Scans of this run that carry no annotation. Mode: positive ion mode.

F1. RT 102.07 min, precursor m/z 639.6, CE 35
Peak m/z | 621.5 | 622.5 | 389.3 | 371.3 | 612.6 | 594.7 | 611.5 | 282.1 | 407.0 | 390.3 | 369.3 | 333.4 | 408.0 | 372.3 | 370.3 | 373.3 | 249.3 | 203.2 | 247.1 | 312.3 | 388.2 | 205.1 | 576.8 | 510.4 | 191.0 | 216.3
INTENSITY | 999 | 895 | 808 | 521 | 499 | 498 | 446 | 348 | 304 | 278 | 243 | 172 | 120 | 104 | 98 | 70 | 68 | 68 | 67 | 56 | 55 | 50 | 46 | 44 | 43 | 41

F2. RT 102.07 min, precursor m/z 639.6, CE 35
Peak m/z | 623.5 | 622.5 | 595.7 | 333.4 | 612.7 | 391.1 | 371.1 | 390.3 | 283.4 | 613.7 | 389.2 | 372.3 | 282.2 | 407.1 | 335.5 | 334.4 | 609.5 | 408.1 | 596.7 | 612.1 | 546.6 | 607.0 | 606.1 | 409.2 | 565.2 | 293.2 | 471.0 | 373.4
INTENSITY | 999 | 483 | 449 | 322 | 310 | 285 | 259 | 258 | 238 | 223 | 185 | 176 | 147 | 145 | 139 | 127 | 126 | 109 | 102 | 101 | 87 | 80 | 78 | 75 | 73 | 73 | 71 | 70

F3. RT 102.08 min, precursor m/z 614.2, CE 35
Peak m/z | 595.6 | 597.3 | 572.3 | 596.5 | 567.6 | 283.3 | 282.3 | 578.5 | 577.4 | 307.4 | 415.2 | 333.4 | 564.4 | 573.3 | 309.0 | 585.6 | 568.8 | 271.0 | 339.2 | 569.7 | 581.4 | 444.3 | 393.4 | 499.5 | 441.4 | 555.4 | 508.5 | 554.5
INTENSITY | 999 | 594 | 584 | 224 | 201 | 180 | 172 | 142 | 133 | 132 | 105 | 95 | 88 | 85 | 81 | 81 | 81 | 80 | 79 | 77 | 72 | 68 | 68 | 66 | 65 | 65 | 63 | 62

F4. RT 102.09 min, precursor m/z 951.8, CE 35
Peak m/z | 935.8 | 936.9 | 431.1 | 702.8 | 701.5 | 447.0 | 683.3 | 507.1 | 520.9 | 472.0 | 449.9
INTENSITY | 999 | 549 | 419 | 109 | 102 | 86 | 66 | 55 | 55 | 55 | 51

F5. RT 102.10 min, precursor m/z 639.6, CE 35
Peak m/z | 621.4 | 389.4 | 611.7 | 406.9 | 371.3 | 369.3 | 387.3 | 388.7 | 611.0 | 373.3 | 249.2 | 581.4 | 187.1 | 639.8 | 429.8 | 509.0 | 205.0
INTENSITY | 999 | 656 | 561 | 417 | 366 | 183 | 92 | 85 | 80 | 80 | 68 | 68 | 61 | 52 | 49 | 42 | 42

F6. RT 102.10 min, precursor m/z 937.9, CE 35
Peak m/z | 417.1 | 431.0 | 418.2 | 685.4 | 625.6 | 434.8 | 450.7 | 435.7 | 626.7 | 735.7 | 686.5 | 432.2 | 642.8 | 488.7 | 595.0 | 449.0 | 665.5
INTENSITY | 999 | 362 | 195 | 142 | 137 | 128 | 116 | 102 | 87 | 84 | 82 | 81 | 74 | 73 | 57 | 49 | 45

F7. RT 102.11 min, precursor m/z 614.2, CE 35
Peak m/z | 595.6 | 572.2 | 596.7 | 597.5 | 307.5 | 308.6 | 567.5 | 306.8 | 415.0 | 449.2 | 283.5 | 177.0 | 333.4 | 282.2 | 532.4 | 586.3 | 555.4 | 456.5 | 482.6 | 254.2 | 521.6 | 305.3 | 578.5 | 577.7 | 526.6 | 540.6 | 425.2 | 550.6
INTENSITY | 999 | 586 | 552 | 523 | 468 | 181 | 155 | 150 | 143 | 118 | 117 | 113 | 109 | 108 | 105 | 102 | 100 | 96 | 92 | 92 | 90 | 88 | 86 | 84 | 78 | 78 | 77 | 76

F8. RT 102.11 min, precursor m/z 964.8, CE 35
Peak m/z | 447.5 | 946.9 | 948.0 | 876.1 | 830.5 | 904.7 | 323.3 | 747.3 | 948.9 | 633.0 | 930.6 | 606.1 | 933.5 | 309.6 | 470.6 | 461.4 | 800.5 | 524.5 | 633.9 | 964.5 | 339.1 | 920.5 | 321.2 | 869.7 | 693.8 | 515.4 | 643.8 | 889.8
INTENSITY | 999 | 865 | 765 | 689 | 680 | 537 | 533 | 500 | 484 | 464 | 461 | 432 | 428 | 410 | 404 | 401 | 384 | 342 | 321 | 286 | 267 | 267 | 265 | 261 | 247 | 231 | 220 | 202

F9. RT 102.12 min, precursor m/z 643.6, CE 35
Peak m/z | 627.6 | 337.4 | 554.2 | 336.5 | 335.6 | 499.1 | 283.1 | 628.5 | 604.6 | 585.7 | 463.5 | 609.2 | 365.5 | 583.6 | 285.1 | 444.9 | 617.7 | 485.1 | 328.3 | 514.9 | 246.8 | 199.1 | 309.2 | 410.3 | 581.6 | 433.4 | 515.5 | 367.4
INTENSITY | 999 | 237 | 212 | 174 | 151 | 131 | 129 | 124 | 124 | 119 | 114 | 107 | 106 | 105 | 99 | 96 | 90 | 84 | 78 | 74 | 70 | 69 | 68 | 67 | 59 | 58 | 58 | 56

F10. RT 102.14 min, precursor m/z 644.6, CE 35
Peak m/z | 336.4 | 626.4 | 335.5 | 337.4 | 644.9 | 609.0 | 627.2 | 309.2 | 437.1 | 355.2 | 310.6 | 556.4 | 210.6 | 377.4 | 215.2 | 555.7 | 382.2 | 363.4 | 290.7 | 441.6 | 559.1 | 598.7 | 381.3 | 391.9 | 401.0 | 361.9 | 271.7 | 378.5
INTENSITY | 999 | 694 | 432 | 265 | 247 | 242 | 213 | 158 | 147 | 121 | 120 | 108 | 107 | 107 | 98 | 97 | 88 | 87 | 87 | 86 | 85 | 81 | 80 | 75 | 75 | 73 | 71 | 67

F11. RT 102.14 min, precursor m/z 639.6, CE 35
Peak m/z | 621.7 | 389.4 | 611.5 | 371.3 | 621.0 | 407.0 | 369.2 | 373.3 | 551.2 | 388.7 | 249.1 | 391.1 | 203.2 | 191.0 | 639.4 | 311.3
INTENSITY | 999 | 873 | 505 | 410 | 322 | 230 | 180 | 84 | 65 | 53 | 52 | 51 | 49 | 49 | 48 | 46

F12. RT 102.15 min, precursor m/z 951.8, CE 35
Peak m/z | 936.9 | 935.8 | 701.3 | 431.0 | 697.8 | 521.3 | 432.0 | 503.3 | 433.0 | 935.2 | 448.8 | 465.2 | 932.9 | 894.0 | 449.4 | 702.5 | 699.6 | 683.3 | 933.9 | 330.4 | 622.6 | 701.9
INTENSITY | 999 | 818 | 284 | 274 | 184 | 128 | 128 | 105 | 104 | 83 | 76 | 71 | 69 | 68 | 66 | 56 | 52 | 45 | 44 | 44 | 43 | 43

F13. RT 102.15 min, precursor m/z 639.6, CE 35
Peak m/z | 623.6 | 622.5 | 390.2 | 333.4 | 612.6 | 282.3 | 389.2 | 391.2 | 595.8 | 372.2 | 613.6 | 373.4 | 594.6 | 409.1 | 371.2 | 370.5 | 408.0 | 311.2 | 407.2 | 469.6 | 519.9 | 387.4 | 283.4 | 567.5 | 429.8 | 249.2 | 423.2 | 269.2
INTENSITY | 999 | 734 | 538 | 490 | 429 | 365 | 355 | 350 | 303 | 294 | 281 | 268 | 250 | 231 | 229 | 194 | 191 | 159 | 149 | 122 | 122 | 119 | 117 | 112 | 103 | 98 | 95 | 94

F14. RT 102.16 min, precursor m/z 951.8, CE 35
Peak m/z | 937.9 | 936.8 | 935.7 | 893.8 | 449.0 | 919.3 | 431.1 | 432.1 | 683.2 | 921.1 | 433.6 | 435.2 | 504.2 | 823.4 | 589.3 | 841.0 | 909.7 | 702.5 | 681.6 | 561.2 | 463.4 | 597.6 | 671.5
INTENSITY | 999 | 913 | 322 | 261 | 199 | 156 | 151 | 116 | 104 | 95 | 94 | 85 | 72 | 71 | 65 | 62 | 62 | 55 | 52 | 51 | 46 | 41 | 41

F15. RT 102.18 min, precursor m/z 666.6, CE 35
Peak m/z | 649.5 | 625.4 | 311.4 | 389.1 | 631.2 | 397.2 | 337.4 | 417.5 | 406.9 | 435.1 | 621.6 | 401.4 | 579.2 | 368.2 | 511.3 | 650.6 | 387.1 | 643.1 | 600.8 | 609.7 | 432.7 | 593.3 | 443.4 | 481.4 | 465.6 | 324.4 | 377.4 | 666.8
INTENSITY | 999 | 315 | 163 | 157 | 133 | 98 | 94 | 90 | 88 | 82 | 77 | 73 | 69 | 67 | 67 | 64 | 61 | 58 | 58 | 56 | 52 | 50 | 49 | 48 | 47 | 46 | 46 | 46

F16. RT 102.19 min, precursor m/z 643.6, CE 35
Peak m/z | 626.6 | 335.3 | 627.3 | 459.2 | 336.5 | 570.5 | 371.1 | 428.8 | 586.5 | 477.0 | 643.5 | 267.1 | 456.3 | 625.8 | 376.6 | 525.1 | 301.1 | 609.1 | 337.5 | 601.2 | 253.3 | 455.5 | 602.4 | 493.2 | 410.7 | 616.7 | 461.6 | 350.7
INTENSITY | 999 | 578 | 414 | 311 | 272 | 170 | 143 | 139 | 131 | 127 | 125 | 122 | 118 | 115 | 111 | 108 | 103 | 97 | 95 | 88 | 87 | 77 | 77 | 76 | 76 | 75 | 71 | 71

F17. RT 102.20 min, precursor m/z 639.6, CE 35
Peak m/z | 621.5 | 389.2 | 611.6 | 406.9 | 371.3 | 369.3 | 387.1 | 341.2 | 189.0 | 449.2 | 565.3
INTENSITY | 999 | 538 | 425 | 318 | 311 | 161 | 78 | 52 | 51 | 45 | 41

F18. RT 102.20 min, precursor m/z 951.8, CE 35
Peak m/z | 936.9 | 937.9 | 432.1 | 449.1 | 683.8 | 431.0 | 702.2 | 935.9 | 698.5 | 703.3 | 743.5 | 686.0 | 433.2 | 934.8 | 504.1 | 717.8 | 701.4
INTENSITY | 999 | 417 | 202 | 134 | 105 | 100 | 93 | 85 | 74 | 72 | 50 | 48 | 43 | 43 | 42 | 41 | 40

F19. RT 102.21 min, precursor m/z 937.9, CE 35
Peak m/z | 417.3 | 625.5 | 431.2 | 642.9 | 685.6 | 458.0 | 937.9 | 415.0 | 864.1 | 499.4 | 920.2 | 685.0 | 433.5 | 876.4 | 435.1 | 483.5 | 446.9 | 373.3 | 516.2 | 472.1 | 429.0 | 449.6 | 879.2 | 567.4
INTENSITY | 999 | 628 | 371 | 368 | 247 | 194 | 119 | 116 | 114 | 100 | 100 | 98 | 93 | 78 | 74 | 72 | 57 | 55 | 55 | 51 | 44 | 44 | 43 | 42

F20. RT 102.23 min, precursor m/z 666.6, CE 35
Peak m/z | 649.4 | 625.5 | 389.2 | 607.6 | 299.0 | 311.4 | 639.6 | 417.3 | 647.3 | 435.1 | 609.6 | 642.9 | 406.8 | 621.2 | 371.4 | 642.3 | 312.4 | 415.6 | 551.1 | 631.6 | 467.4 | 356.4 | 445.0 | 545.3 | 593.5 | 461.6 | 378.3 | 611.4
INTENSITY | 999 | 313 | 213 | 181 | 177 | 174 | 169 | 168 | 156 | 126 | 114 | 108 | 105 | 100 | 94 | 87 | 84 | 82 | 79 | 77 | 74 | 74 | 73 | 71 | 70 | 68 | 68 | 64

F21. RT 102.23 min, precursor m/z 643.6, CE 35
Peak m/z | 626.5 | 335.4 | 336.5 | 627.5 | 261.6 | 523.2 | 558.7 | 582.5 | 219.2 | 337.6 | 598.4 | 563.1 | 608.9 | 570.8 | 508.9 | 586.1 | 297.0 | 475.5 | 574.6 | 395.3 | 257.2 | 348.5 | 455.4 | 194.3 | 505.6 | 340.1 | 472.2 | 328.4
INTENSITY | 999 | 815 | 435 | 413 | 207 | 203 | 175 | 161 | 159 | 146 | 128 | 121 | 119 | 118 | 118 | 114 | 113 | 109 | 92 | 92 | 89 | 87 | 86 | 85 | 81 | 79 | 77 | 76

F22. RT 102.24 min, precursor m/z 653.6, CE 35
Peak m/z | 383.3 | 636.5 | 401.3 | 384.4 | 201.1 | 355.3 | 389.4 | 215.1 | 635.6 | 205.0 | 187.1 | 390.3 | 402.2 | 219.1 | 333.0 | 233.1 | 618.6 | 341.4 | 313.4 | 229.1 | 371.3 | 406.4 | 356.3 | 191.0 | 373.3 | 420.2 | 323.2 | 315.2
INTENSITY | 999 | 507 | 402 | 328 | 259 | 201 | 186 | 180 | 175 | 134 | 133 | 119 | 103 | 102 | 94 | 92 | 90 | 85 | 77 | 74 | 74 | 69 | 68 | 64 | 60 | 59 | 59 | 59

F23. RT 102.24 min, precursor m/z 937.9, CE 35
Peak m/z | 417.2 | 431.1 | 642.9 | 625.7 | 685.5 | 625.1 | 449.0 | 435.2 | 847.9 | 937.6 | 362.5 | 668.9 | 677.1 | 263.1 | 365.4 | 472.2 | 746.4 | 433.1 | 864.1 | 529.8 | 381.4 | 791.2 | 819.2 | 616.1 | 769.4 | 416.5 | 373.6 | 507.1
INTENSITY | 999 | 720 | 490 | 477 | 389 | 340 | 238 | 200 | 144 | 137 | 122 | 122 | 117 | 116 | 115 | 99 | 97 | 97 | 93 | 87 | 70 | 66 | 65 | 64 | 63 | 63 | 54 | 53

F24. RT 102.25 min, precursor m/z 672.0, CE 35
Peak m/z | 653.5 | 654.6 | 541.1 | 613.7 | 635.1 | 417.3 | 449.4 | 627.5 | 625.5 | 626.4 | 485.8 | 489.4 | 374.9 | 336.2 | 341.4 | 327.4 | 240.2 | 597.5 | 537.3
INTENSITY | 999 | 200 | 130 | 129 | 120 | 112 | 97 | 96 | 89 | 77 | 71 | 68 | 56 | 55 | 48 | 48 | 44 | 44 | 41

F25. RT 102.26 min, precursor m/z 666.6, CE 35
Peak m/z | 649.7 | 648.9 | 625.5 | 389.0 | 311.3 | 633.3 | 639.6 | 555.0 | 551.4 | 337.3 | 406.9 | 643.1 | 579.4 | 417.6 | 336.2 | 650.7 | 415.4 | 373.4 | 621.2 | 403.8 | 608.3 | 399.3 | 549.8 | 365.2 | 363.5 | 267.2 | 607.4 | 506.9
INTENSITY | 999 | 334 | 258 | 199 | 169 | 153 | 142 | 119 | 118 | 109 | 107 | 106 | 100 | 98 | 90 | 89 | 85 | 82 | 79 | 77 | 72 | 70 | 68 | 68 | 66 | 66 | 65 | 60

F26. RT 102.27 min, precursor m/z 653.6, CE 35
Peak m/z | 383.4 | 635.6 | 634.8 | 401.4 | 389.3 | 215.1 | 355.3 | 333.2 | 371.3 | 369.3 | 200.9 | 373.2 | 407.0 | 341.1 | 229.1 | 265.3 | 313.3 | 323.1 | 218.9 | 443.3 | 425.4 | 186.9 | 319.1 | 351.1 | 233.1 | 285.2 | 599.7 | 439.1
INTENSITY | 999 | 771 | 468 | 291 | 228 | 216 | 210 | 184 | 155 | 150 | 142 | 140 | 133 | 128 | 123 | 118 | 117 | 101 | 94 | 86 | 86 | 85 | 83 | 82 | 78 | 69 | 68 | 65

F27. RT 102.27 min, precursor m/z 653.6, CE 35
Peak m/z | 383.2 | 401.2 | 635.6 | 636.5 | 384.4 | 201.1 | 215.1 | 389.2 | 219.1 | 341.2 | 402.2 | 355.3 | 369.3 | 356.2 | 439.3 | 371.3 | 233.1 | 319.2 | 187.1 | 619.4 | 333.4 | 373.3 | 204.9 | 599.6 | 289.1 | 390.2 | 202.1 | 313.2
INTENSITY | 999 | 468 | 362 | 361 | 350 | 304 | 217 | 210 | 172 | 154 | 148 | 146 | 142 | 113 | 99 | 97 | 96 | 93 | 91 | 74 | 72 | 72 | 67 | 66 | 58 | 58 | 58 | 57

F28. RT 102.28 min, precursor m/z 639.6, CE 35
Peak m/z | 623.5 | 390.2 | 622.5 | 613.6 | 612.6 | 333.5 | 370.6 | 371.6 | 282.2 | 389.2 | 372.6 | 335.4 | 407.9 | 595.6 | 391.2 | 594.4 | 409.0 | 605.8 | 373.5 | 563.2 | 283.4 | 624.6 | 334.4 | 360.5 | 489.1 | 303.2 | 567.0 | 388.1
INTENSITY | 999 | 826 | 822 | 667 | 552 | 465 | 423 | 379 | 339 | 313 | 298 | 293 | 254 | 231 | 228 | 225 | 225 | 196 | 192 | 173 | 139 | 123 | 121 | 112 | 109 | 103 | 102 | 97

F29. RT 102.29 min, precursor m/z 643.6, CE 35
Peak m/z | 627.5 | 587.5 | 335.5 | 336.5 | 529.7 | 337.4 | 609.6 | 329.4 | 610.8 | 515.4 | 407.5 | 557.6 | 455.3 | 255.2 | 327.0 | 441.2 | 603.6 | 525.5 | 601.6 | 338.9 | 458.2 | 345.4 | 463.3 | 445.3 | 545.6 | 375.1 | 341.2 | 477.4
INTENSITY | 999 | 583 | 274 | 241 | 220 | 220 | 178 | 162 | 155 | 148 | 147 | 140 | 134 | 130 | 119 | 110 | 109 | 96 | 96 | 94 | 93 | 93 | 93 | 93 | 92 | 91 | 90 | 89

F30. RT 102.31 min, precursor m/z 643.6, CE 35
Peak m/z | 335.3 | 625.6 | 336.4 | 308.4 | 624.5 | 607.5 | 643.8 | 389.3 | 615.5
INTENSITY | 999 | 223 | 141 | 91 | 67 | 66 | 57 | 43 | 40

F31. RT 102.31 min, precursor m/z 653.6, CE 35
Peak m/z | 635.6 | 383.4 | 634.7 | 401.3 | 201.0 | 389.3 | 229.1 | 215.0 | 355.2 | 333.1 | 341.3 | 190.9 | 323.3 | 369.4 | 407.0 | 233.1 | 218.9 | 351.1 | 443.3 | 599.6 | 371.3 | 471.5 | 431.5 | 299.2 | 257.1 | 313.3 | 202.9 | 381.3
INTENSITY | 999 | 833 | 557 | 382 | 271 | 179 | 148 | 115 | 114 | 110 | 108 | 96 | 95 | 93 | 91 | 90 | 88 | 79 | 79 | 77 | 74 | 70 | 65 | 65 | 62 | 62 | 55 | 55

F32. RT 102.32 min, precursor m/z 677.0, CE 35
Peak m/z | 658.5 | 640.6 | 659.5 | 641.4 | 645.3 | 445.4 | 616.7 | 619.6 | 509.1 | 622.8 | 548.0 | 630.5 | 534.8 | 633.6 | 405.5 | 602.4 | 635.7 | 617.6 | 473.4 | 588.9 | 239.4 | 468.4 | 427.3 | 618.6 | 587.1 | 295.5 | 446.5 | 609.7
INTENSITY | 999 | 190 | 186 | 174 | 133 | 132 | 121 | 111 | 111 | 110 | 107 | 95 | 92 | 90 | 88 | 77 | 76 | 75 | 73 | 69 | 66 | 66 | 65 | 63 | 57 | 52 | 52 | 52

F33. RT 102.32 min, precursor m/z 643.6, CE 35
Peak m/z | 627.5 | 599.4 | 335.4 | 585.4 | 337.3 | 587.6 | 617.7 | 557.3 | 628.4 | 336.6 | 543.5 | 609.8 | 291.3 | 391.5 | 571.4 | 259.1 | 583.7 | 613.4 | 527.4 | 601.6 | 535.2 | 375.2 | 558.3 | 299.0 | 351.0 | 582.3 | 385.1 | 574.6
INTENSITY | 999 | 245 | 241 | 223 | 179 | 164 | 150 | 150 | 137 | 130 | 122 | 119 | 115 | 112 | 106 | 98 | 95 | 94 | 94 | 91 | 89 | 88 | 87 | 80 | 79 | 75 | 71 | 68

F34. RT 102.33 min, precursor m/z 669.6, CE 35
Peak m/z | 651.5 | 633.6 | 650.5 | 637.1 | 382.5 | 445.4 | 423.2 | 417.5 | 272.2 | 408.2 | 652.6 | 588.6 | 583.4 | 523.4 | 463.2 | 611.6 | 615.6 | 444.5 | 467.4 | 333.4 | 339.4 | 312.3 | 620.1 | 595.3 | 365.4 | 531.4 | 361.2 | 489.8
INTENSITY | 999 | 137 | 136 | 121 | 115 | 113 | 113 | 113 | 94 | 91 | 85 | 84 | 78 | 76 | 75 | 73 | 72 | 69 | 66 | 62 | 61 | 58 | 58 | 56 | 50 | 49 | 47 | 45

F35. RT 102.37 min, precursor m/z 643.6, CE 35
Peak m/z | 335.4 | 625.4 | 336.4 | 597.6 | 308.3 | 607.8 | 435.5 | 513.3 | 583.4 | 327.2
INTENSITY | 999 | 279 | 221 | 97 | 68 | 63 | 63 | 54 | 53 | 41

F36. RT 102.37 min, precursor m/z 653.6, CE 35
Peak m/z | 383.3 | 635.7 | 634.8 | 401.1 | 200.9 | 215.1 | 407.2 | 355.3 | 341.1 | 371.4 | 219.1 | 323.2 | 389.4 | 327.2 | 233.0 | 247.2 | 369.3 | 299.3 | 599.6 | 636.5 | 313.2 | 351.4 | 619.2 | 406.6 | 187.1 | 203.1 | 373.4 | 548.3
INTENSITY | 999 | 855 | 721 | 466 | 344 | 268 | 192 | 180 | 141 | 135 | 135 | 129 | 120 | 109 | 107 | 104 | 92 | 91 | 72 | 66 | 65 | 62 | 60 | 59 | 57 | 55 | 54 | 49

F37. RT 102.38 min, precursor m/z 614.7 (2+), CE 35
Peak m/z | 597.4 | 596.5 | 572.2 | 415.3 | 307.4 | 568.4 | 573.3 | 578.4 | 517.6 | 543.6 | 193.3 | 264.9 | 579.2 | 539.3 | 327.3 | 481.4 | 334.0 | 565.3 | 518.3 | 583.2 | 569.2 | 580.2 | 420.5 | 522.5 | 535.4 | 411.1 | 549.8 | 555.1
INTENSITY | 999 | 621 | 579 | 417 | 395 | 186 | 183 | 141 | 123 | 122 | 109 | 101 | 84 | 83 | 70 | 70 | 66 | 65 | 65 | 64 | 58 | 58 | 56 | 55 | 55 | 50 | 47 | 46

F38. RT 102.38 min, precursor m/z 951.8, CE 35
Peak m/z | 935.9 | 431.2 | 933.9 | 697.6 | 503.4 | 433.2 | 620.7 | 701.9 | 447.2 | 465.3 | 449.2 | 427.0 | 701.2 | 935.3
INTENSITY | 999 | 517 | 130 | 107 | 88 | 86 | 80 | 72 | 69 | 61 | 56 | 53 | 49 | 41

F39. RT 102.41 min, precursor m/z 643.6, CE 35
Peak m/z | 335.4 | 625.5 | 336.3 | 607.3 | 597.9 | 583.2 | 596.6 | 555.3 | 608.3 | 253.0
INTENSITY | 999 | 275 | 257 | 125 | 101 | 80 | 64 | 59 | 42 | 42

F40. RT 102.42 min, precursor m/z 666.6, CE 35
Peak m/z | 650.8 | 650.1 | 626.5 | 407.4 | 632.4 | 651.6 | 325.9 | 623.4 | 640.8 | 253.0 | 389.3 | 390.4 | 622.4 | 329.3 | 242.3 | 639.6 | 528.7 | 480.4 | 587.5 | 469.6 | 478.3 | 586.1 | 355.3 | 603.2 | 416.2 | 415.4 | 373.7 | 559.7
INTENSITY | 999 | 748 | 277 | 255 | 211 | 151 | 127 | 126 | 124 | 123 | 113 | 112 | 110 | 103 | 103 | 101 | 96 | 95 | 94 | 90 | 83 | 83 | 80 | 80 | 78 | 70 | 70 | 70

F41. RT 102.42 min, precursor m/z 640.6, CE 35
Peak m/z | 622.6 | 621.5 | 611.6 | 389.3 | 371.3 | 594.7 | 612.7 | 369.3 | 282.1 | 390.4 | 407.2 | 372.3 | 333.3 | 406.5 | 388.6 | 425.2 | 387.2 | 308.4 | 309.4 | 373.3 | 249.3 | 247.4 | 370.2 | 189.1 | 429.7 | 335.6 | 604.4 | 582.4
INTENSITY | 999 | 829 | 713 | 627 | 572 | 476 | 407 | 362 | 303 | 295 | 276 | 230 | 175 | 158 | 134 | 110 | 106 | 101 | 100 | 96 | 93 | 91 | 65 | 57 | 56 | 54 | 54 | 53

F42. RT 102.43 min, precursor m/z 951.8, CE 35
Peak m/z | 935.8 | 933.8 | 431.0 | 447.2 | 932.7 | 621.6 | 701.4 | 951.9 | 764.7 | 919.5 | 449.3 | 635.5 | 433.2 | 805.7 | 863.7 | 891.6 | 502.6 | 791.4 | 753.5 | 683.5
INTENSITY | 999 | 386 | 344 | 127 | 117 | 87 | 81 | 70 | 69 | 65 | 62 | 60 | 54 | 53 | 52 | 52 | 52 | 48 | 47 | 45

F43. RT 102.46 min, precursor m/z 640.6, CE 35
Peak m/z | 622.5 | 621.5 | 282.3 | 594.7 | 389.3 | 371.3 | 611.5 | 612.6 | 390.2 | 372.3 | 407.1 | 308.4 | 387.1 | 309.4 | 333.4 | 388.4 | 406.2 | 594.0 | 369.4 | 247.3 | 249.2 | 391.2 | 408.0 | 206.0 | 370.2 | 373.3 | 265.3 | 623.5
INTENSITY | 999 | 953 | 846 | 737 | 513 | 384 | 338 | 338 | 267 | 255 | 224 | 205 | 177 | 162 | 148 | 135 | 117 | 110 | 102 | 101 | 96 | 85 | 78 | 75 | 68 | 65 | 60 | 59

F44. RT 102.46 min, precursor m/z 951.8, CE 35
Peak m/z | 935.8 | 431.1 | 932.9 | 933.9 | 621.0 | 449.7 | 729.7 | 701.7 | 449.0 | 781.7 | 308.3 | 825.6 | 697.7 | 428.6 | 711.5 | 828.9 | 651.2
INTENSITY | 999 | 474 | 325 | 313 | 179 | 141 | 103 | 87 | 77 | 63 | 61 | 61 | 60 | 57 | 54 | 49 | 49

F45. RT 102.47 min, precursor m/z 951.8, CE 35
Peak m/z | 935.9 | 936.9 | 431.0 | 933.8 | 934.8 | 701.5 | 432.3 | 672.7 | 698.7 | 503.4 | 450.2 | 449.2 | 621.9 | 649.9 | 530.7 | 577.5 | 429.3 | 433.1
INTENSITY | 999 | 640 | 435 | 379 | 274 | 177 | 123 | 111 | 109 | 79 | 67 | 65 | 49 | 48 | 44 | 43 | 43 | 42

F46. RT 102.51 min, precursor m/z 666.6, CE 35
Peak m/z | 650.7 | 649.7 | 626.5 | 622.7 | 389.3 | 538.5 | 508.4 | 587.3 | 624.7 | 422.2 | 556.4 | 397.3 | 380.5 | 458.6 | 625.8 | 360.2 | 469.4 | 416.5 | 544.6 | 443.6 | 418.4 | 639.7 | 576.8 | 457.4 | 605.4 | 310.2 | 372.4 | 483.0
INTENSITY | 999 | 584 | 180 | 98 | 95 | 82 | 78 | 73 | 69 | 66 | 61 | 60 | 58 | 57 | 56 | 54 | 53 | 53 | 52 | 52 | 49 | 49 | 49 | 48 | 48 | 46 | 45 | 44

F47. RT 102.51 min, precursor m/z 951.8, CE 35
Peak m/z | 935.7 | 932.9 | 934.0 | 620.7 | 431.2 | 701.4 | 308.5 | 625.6 | 521.5 | 951.8 | 697.5 | 433.4 | 679.7 | 621.7 | 905.6 | 901.5
INTENSITY | 999 | 746 | 532 | 461 | 193 | 105 | 102 | 91 | 84 | 82 | 71 | 70 | 60 | 53 | 52 | 43

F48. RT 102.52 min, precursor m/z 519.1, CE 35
Peak m/z | 281.1 | 503.0 | 298.8 | 501.5 | 415.1
INTENSITY | 999 | 543 | 93 | 80 | 52

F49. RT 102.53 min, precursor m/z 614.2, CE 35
Peak m/z | 595.6 | 572.2 | 307.4 | 596.4 | 282.4 | 283.4 | 308.4 | 306.4 | 333.2 | 371.3 | 586.1 | 531.9 | 597.4 | 331.4 | 569.9 | 568.4 | 581.4 | 381.2 | 582.9 | 313.0 | 614.1 | 455.1 | 509.3 | 225.2 | 550.5
INTENSITY | 999 | 539 | 362 | 341 | 285 | 153 | 117 | 88 | 87 | 79 | 75 | 64 | 59 | 58 | 56 | 55 | 50 | 46 | 43 | 42 | 42 | 42 | 42 | 41 | 40

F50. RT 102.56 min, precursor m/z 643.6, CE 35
Peak m/z | 336.4 | 626.5 | 335.4 | 627.4 | 337.5 | 586.8 | 598.2 | 545.4 | 608.6 | 556.3 | 315.2 | 541.2 | 386.0 | 643.8 | 422.3 | 531.7 | 512.0 | 481.5 | 327.3 | 609.4 | 326.3 | 309.3 | 459.4 | 579.2 | 255.1 | 277.4 | 568.2 | 555.5
INTENSITY | 999 | 772 | 738 | 333 | 226 | 208 | 205 | 192 | 135 | 122 | 103 | 102 | 102 | 100 | 98 | 95 | 84 | 82 | 81 | 77 | 75 | 72 | 72 | 71 | 71 | 69 | 68 | 67

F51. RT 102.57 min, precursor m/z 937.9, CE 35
Peak m/z | 417.3 | 431.1 | 685.6 | 920.0 | 415.4 | 669.4 | 449.2 | 435.1 | 433.3 | 849.6 | 937.9 | 892.9 | 923.2 | 606.4 | 465.5 | 331.3 | 683.1 | 835.3
INTENSITY | 999 | 526 | 342 | 146 | 141 | 127 | 125 | 122 | 94 | 94 | 72 | 71 | 64 | 56 | 45 | 43 | 42 | 40

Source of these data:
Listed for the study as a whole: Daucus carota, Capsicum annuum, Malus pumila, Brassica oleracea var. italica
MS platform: LTQ-FT (Thermo Fisher Scientific)
Sample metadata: organism: Citrus unshiu; tissue: peeled fruit; isolate: KDRI2022_SE62_KP010
Title: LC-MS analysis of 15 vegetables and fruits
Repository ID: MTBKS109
